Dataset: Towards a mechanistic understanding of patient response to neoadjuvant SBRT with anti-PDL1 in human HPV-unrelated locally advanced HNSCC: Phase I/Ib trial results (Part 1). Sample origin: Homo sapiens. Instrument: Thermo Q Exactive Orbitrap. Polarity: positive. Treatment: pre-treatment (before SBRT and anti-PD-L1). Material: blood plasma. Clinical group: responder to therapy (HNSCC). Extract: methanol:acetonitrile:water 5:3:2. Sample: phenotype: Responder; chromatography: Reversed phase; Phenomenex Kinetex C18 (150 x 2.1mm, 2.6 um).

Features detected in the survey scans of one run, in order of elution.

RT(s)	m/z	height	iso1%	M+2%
103	167.107	1.2e5	-	-
103	69.071	1.1e5	-	-
103	130.065	1.1e5	-	-
103	537.149	1.0e5	-	-
103	150.055	9.6e4	-	-
103	117.070	8.9e4	-	-
103	203.091	8.8e4	-	-
103	517.135	8.7e4	-	-
103	71.050	8.5e4	-	-
103	280.162	6.5e4	-	-
103	200.092	6.4e4	-	-
103	520.139	5.2e4	-	-
103	112.087	5.1e4	-	-
103	153.055	4.6e4	-	-
104	136.112	1.6e5	-	-
104	378.079	1.3e5	-	-
104	103.051	1.1e5	-	-
104	89.060	1.1e5	-	-
104	195.149	9.8e4	-	-
104	183.102	9.8e4	-	-
104	168.066	9.5e4	-	-
104	206.085	9.2e4	-	-
104	158.154	9.1e4	-	-
104	127.076	9.1e4	-	-
104	143.081	7.0e4	-	-
104	117.066	5.9e4	-	-
104	165.091	4.7e4	-	-
104	295.129	2.7e5	-	-
104	120.045	2.5e5	-	-
104	81.521	2.0e5	-	-
104	178.134	1.7e5	-	-
104	406.233	1.7e5	-	-
104	305.157	1.3e5	-	-
104	133.086	1.1e5	-	-
104	378.275	1.1e5	-	-
104	127.050	1.0e5	-	-
104	631.192	9.6e4	-	-
104	153.091	9.1e4	-	-
104	167.999	8.5e4	-	-
104	125.096	8.4e4	-	-
104	225.043	8.0e4	-	-
104	118.032	7.5e4	-	-
104	139.112	6.6e4	-	-
104	85.066	6.5e4	-	-
104	349.017	6.2e4	-	-
104	168.123	5.9e4	-	-
104	94.546	5.6e4	-	-
104	684.202	5.5e4	-	-
104	268.978	5.3e4	-	-
104	196.097	5.0e4	-	-
104	305.179	4.6e4	-	-
104	73.533	4.5e4	-	-
104	140.034	4.2e4	-	-
104	344.014	2.8e5	-	-
104	160.060	2.5e5	-	-
104	337.014	2.1e5	-	-
104	329.030	2.0e5	-	-
104	508.188	2.0e5	45	-
104	582.207	1.9e5	55	-
104	317.056	1.8e5	-	-
104	135.102	1.7e5	-	-
104	702.213	1.5e5	-	-
104	149.045	1.4e5	-	-
104	383.982	1.4e5	-	-
104	69.046	1.4e5	-	-
104	342.015	1.3e5	-	-
104	124.087	1.3e5	-	-
104	178.086	1.3e5	-	-
104	264.180	1.2e5	-	-
104	369.024	1.2e5	-	-
104	219.113	1.2e5	-	-
104	120.081	1.2e5	-	-
104	370.024	1.1e5	-	-
104	236.149	1.0e5	-	-
104	208.039	1.0e5	-	-
104	143.107	8.7e4	-	-
104	185.023	8.3e4	-	-
104	97.992	8.2e4	-	-
104	199.180	7.3e4	-	-
104	233.077	6.9e4	-	-
104	125.060	6.9e4	-	-
104	214.122	6.7e4	-	-
104	75.101	5.9e4	-	-
104	83.081	5.7e4	-	-
104	213.148	5.6e4	-	-
104	141.066	4.9e4	-	-
104	83.050	4.5e4	-	-
105	268.104	2.7e5	-	-
105	416.285	2.5e5	-	-
105	224.063	2.1e5	-	-
105	147.076	1.9e5	-	-
105	349.183	1.6e5	-	-
105	195.993	1.4e5	-	-
105	132.066	1.2e5	-	-
105	354.041	1.2e5	-	-
105	80.050	1.2e5	-	-
105	214.035	1.1e5	-	-
105	131.053	1.1e5	-	-
105	217.082	9.6e4	-	-
105	378.041	9.2e4	-	-
105	276.004	8.8e4	-	-
105	171.102	8.4e4	-	-
105	197.153	6.5e4	-	-
105	209.053	6.4e4	-	-
105	332.206	6.3e4	-	-
105	99.081	6.1e4	-	-
105	331.054	5.6e4	-	-
105	264.090	5.5e4	-	-
105	208.147	2.2e5	-	-
105	397.149	1.9e5	-	-
105	123.041	1.7e5	-	-
105	393.209	1.6e5	-	-
105	203.106	1.4e5	-	-
105	390.139	1.3e5	-	-
105	379.138	1.2e5	-	-
105	173.117	1.2e5	-	-
105	169.086	1.1e5	-	-
105	203.066	1.1e5	-	-
105	156.991	9.3e4	-	-
105	342.170	8.4e4	-	-
105	123.081	7.9e4	-	-
105	164.067	6.0e4	-	-
105	157.122	6.0e4	-	-
105	172.097	5.3e4	-	-
105	153.127	5.2e4	-	-
105	415.253	2.0e5	-	-
105	446.259	1.9e5	-	-
105	437.235	1.4e5	-	-
105	251.139	1.2e5	-	-
105	355.102	7.3e4	-	-
105	190.050	6.5e4	-	-
106	160.133	1.4e5	-	-
106	86.061	1.2e5	-	-
106	196.133	7.8e4	-	-
106	82.066	6.9e4	-	-
106	248.092	2.3e5	-	-
106	276.123	2.3e5	-	-
106	356.134	2.1e5	-	-
106	180.102	1.6e5	-	-
106	247.107	1.4e5	-	-
106	85.085	8.3e4	-	-
106	109.522	6.8e4	-	-
106	116.053	6.6e4	-	-
106	83.040	5.9e4	-	-
106	564.359	1.9e5	-	-
107	340.259	2.9e5	-	-
107	737.731	2.4e5	-	-
107	241.204	2.1e5	-	-
107	737.619	2.0e5	-	-
107	171.076	1.0e5	-	-
107	231.149	2.9e5	-	-
108	720.839	1.9e5	-	-
108	292.102	1.6e5	-	-
108	204.087	1.4e5	-	-
108	453.343	2.0e5	-	-
108	366.139	1.5e5	-	-
108	444.198	1.5e5	-	-
109	345.133	1.9e5	-	-
109	203.106	1.6e5	-	-
109	878.518	2.1e5	-	-
109	458.202	1.8e5	-	-
109	185.165	1.4e5	-	-
109	444.222	1.3e5	-	-
109	203.066	8.8e4	-	-
109	286.201	2.7e5	-	-
109	145.101	2.6e5	-	-
109	163.075	2.3e5	-	-
109	828.328	2.3e5	-	-
109	179.118	1.8e5	-	-
109	173.096	1.7e5	-	-
109	237.112	1.6e5	-	-
109	147.056	1.3e5	-	-
109	428.155	1.1e5	-	-
109	451.100	1.1e5	-	-
109	413.144	1.0e5	-	-
110	196.133	2.1e5	-	-
110	100.040	1.2e5	-	-
110	211.144	1.1e5	-	-
110	137.096	1.0e5	-	-
110	194.081	1.9e5	-	-
110	294.185	1.8e5	-	-
110	706.321	1.3e5	-	-
110	169.122	8.9e4	-	-
110	251.185	1.5e5	-	-
110	81.521	1.1e5	-	-
110	397.150	1.0e5	-	-
110	96.045	6.9e4	-	-
111	119.049	2.5e5	-	-
111	630.192	1.8e5	-	-
111	130.159	8.3e4	-	-
111	181.122	6.7e4	-	-
111	432.164	1.5e5	-	-
111	136.076	1.4e5	-	-
111	116.107	1.4e5	-	-
111	109.102	1.4e5	-	-
111	151.035	1.4e5	-	-
111	111.056	1.3e5	-	-
111	147.076	1.2e5	-	-
111	129.046	1.1e5	-	-
111	149.045	9.6e4	-	-
111	206.081	8.7e4	-	-
111	378.240	8.7e4	-	-
111	174.149	8.4e4	-	-
111	140.070	8.2e4	-	-
111	72.045	7.8e4	-	-
111	159.084	7.2e4	-	-
111	95.086	7.2e4	-	-
111	333.131	7.0e4	-	-
111	112.076	6.9e4	-	-
111	452.249	6.7e4	-	-
111	139.018	2.4e5	-	-
111	69.046	2.2e5	-	-
111	378.111	1.9e5	-	-
111	293.138	1.6e5	-	-
111	568.340	1.6e5	-	-
111	311.148	1.6e5	-	-
111	367.991	1.4e5	-	-
111	75.056	1.3e5	-	-
111	123.041	1.3e5	-	-
111	125.071	1.2e5	-	-
111	90.092	1.1e5	-	-
111	195.993	1.1e5	-	-
111	99.045	1.1e5	-	-
111	329.030	1.1e5	-	-
111	264.180	1.1e5	-	-
111	164.067	1.0e5	-	-
111	153.091	1.0e5	-	-
111	81.071	9.9e4	-	-
111	173.078	9.5e4	-	-
111	139.988	8.9e4	-	-
111	104.071	8.9e4	-	-
111	167.999	8.7e4	-	-
111	378.041	8.6e4	-	-
111	102.536	8.2e4	-	-
111	124.051	7.9e4	-	-
111	337.014	7.2e4	-	-
111	184.986	7.2e4	-	-
111	179.091	7.1e4	-	-
111	657.227	7.1e4	-	-
111	127.076	6.5e4	-	-
112	146.060	2.6e5	-	-
112	219.113	1.8e5	-	-
112	127.112	1.3e5	-	-
112	264.170	1.3e5	-	-
112	371.326	1.2e5	-	-
112	111.520	1.1e5	-	-
112	186.222	1.1e5	-	-
112	128.107	1.1e5	-	-
112	144.102	1.0e5	-	-
112	312.216	9.9e4	-	-
112	125.096	7.8e4	-	-
112	233.165	7.3e4	-	-
112	139.112	7.2e4	-	-
112	156.102	5.7e4	-	-
112	87.045	5.5e4	-	-
112	190.071	2.4e5	-	-
112	156.991	1.2e5	-	-
112	183.102	7.8e4	-	-
112	229.143	6.9e4	-	-
112	95.044	6.9e4	-	-
112	546.254	6.7e4	-	-
112	151.075	6.2e4	-	-
112	158.154	5.6e4	-	-
112	281.051	5.4e4	-	-
112	582.207	1.9e5	47	-
112	165.031	1.5e5	-	-
112	556.174	1.5e5	-	-
112	508.188	1.5e5	-	-
112	199.169	1.3e5	-	-
112	464.130	1.3e5	-	-
112	342.015	1.3e5	-	-
112	656.225	1.2e5	-	-
112	103.051	1.1e5	-	-
112	332.206	9.9e4	-	-
112	149.071	8.7e4	-	-
112	199.180	8.2e4	-	-
112	383.983	7.4e4	-	-
112	198.149	7.2e4	-	-
112	227.164	6.7e4	-	-
112	302.232	6.4e4	-	-
112	115.075	6.4e4	-	-
113	176.071	2.5e5	-	-
113	223.988	2.2e5	-	-
113	83.040	1.9e5	-	-
113	480.157	1.9e5	-	-
113	112.018	1.8e5	-	-
113	131.534	1.8e5	-	-
113	373.097	1.5e5	-	-
113	317.056	1.4e5	-	-
113	414.175	1.4e5	-	-
113	702.213	1.4e5	46	-
113	379.138	1.4e5	-	-
113	508.376	1.2e5	-	-
113	99.056	1.1e5	-	-
113	167.107	1.1e5	-	-
113	486.233	8.2e4	-	-
113	631.193	7.5e4	-	-
113	135.080	7.3e4	-	-
113	88.113	6.5e4	-	-
113	298.082	6.4e4	-	-
113	70.066	6.3e4	-	-
113	194.118	6.2e4	-	-
113	209.154	5.9e4	-	-
113	100.051	5.8e4	-	-
113	102.075	5.4e4	-	-
113	89.060	1.3e5	-	-
113	111.081	6.1e4	-	-
113	207.174	6.0e4	-	-
113	179.143	5.5e4	-	-
113	187.134	5.3e4	-	-
114	237.112	2.8e5	-	-
114	117.070	2.6e5	-	-
114	754.426	1.8e5	49	-
114	358.259	1.8e5	-	-
114	256.085	1.7e5	-	-
114	81.046	1.7e5	-	-
114	260.128	1.6e5	-	-
114	173.096	1.3e5	-	-
114	517.181	1.2e5	-	-
114	215.128	1.2e5	-	-
114	130.065	1.2e5	-	-
114	281.076	1.2e5	-	-
114	482.324	1.2e5	-	-
114	142.123	1.2e5	-	-
114	107.071	1.2e5	-	-
114	332.058	1.1e5	-	-
114	380.256	1.1e5	-	-
114	309.227	1.1e5	-	-
114	283.263	1.0e5	-	-
114	434.238	9.8e4	-	-
114	85.068	9.2e4	-	-
114	119.086	9.1e4	-	-
114	141.091	8.9e4	-	-
114	585.270	8.4e4	-	-
114	230.175	8.3e4	-	-
114	137.065	7.9e4	-	-
114	269.211	7.8e4	-	-
114	573.119	7.7e4	-	-
114	135.117	7.7e4	-	-
114	211.133	7.3e4	-	-
114	170.081	7.2e4	-	-
114	118.123	7.1e4	-	-
114	212.201	6.8e4	-	-
114	207.159	6.4e4	-	-
114	557.173	6.2e4	-	-
114	316.085	6.1e4	-	-
114	113.035	6.0e4	-	-
114	193.122	5.9e4	-	-
114	468.308	1.3e5	-	-
114	242.166	1.1e5	-	-
114	455.206	8.8e4	-	-
114	564.265	8.7e4	-	-
114	101.060	8.6e4	-	-
114	212.164	8.6e4	-	-
114	237.185	8.2e4	-	-
114	82.066	7.8e4	-	-
114	211.169	7.6e4	-	-
114	348.202	5.6e4	-	-
114	459.237	2.9e5	-	-
115	268.191	2.5e5	-	-
115	82.638	1.6e5	-	-
115	83.081	1.5e5	-	-
115	147.080	1.5e5	-	-
115	445.258	1.3e5	-	-
115	519.138	1.1e5	-	-
115	177.091	9.8e4	-	-
115	117.066	8.8e4	-	-
115	107.050	8.4e4	-	-
115	178.086	7.1e4	-	-
115	593.157	6.8e4	-	-
115	98.072	6.2e4	-	-
115	235.169	6.0e4	-	-
115	85.062	5.9e4	-	-
115	562.249	1.7e5	-	-
115	568.135	1.5e5	-	-
115	566.321	1.5e5	-	-
115	83.487	1.4e5	-	-
115	427.247	1.4e5	-	-
115	277.107	1.4e5	-	-
115	114.055	1.3e5	-	-
115	155.047	1.3e5	-	-
115	363.216	1.2e5	-	-
115	357.279	1.2e5	-	-
115	514.295	1.1e5	-	-
115	98.985	1.1e5	-	-
115	246.149	9.9e4	-	-
115	223.133	9.2e4	-	-
115	255.232	8.3e4	-	-
115	149.060	8.2e4	-	-
115	297.242	7.6e4	-	-
115	111.044	7.2e4	-	-
115	382.271	6.9e4	-	-
115	98.061	6.8e4	-	-
115	142.050	6.4e4	-	-
115	322.077	6.4e4	-	-
115	112.040	6.2e4	-	-
115	81.018	5.3e4	-	-
115	157.122	3.7e4	-	-
115	525.374	2.4e5	28	-
115	480.344	2.2e5	-	-
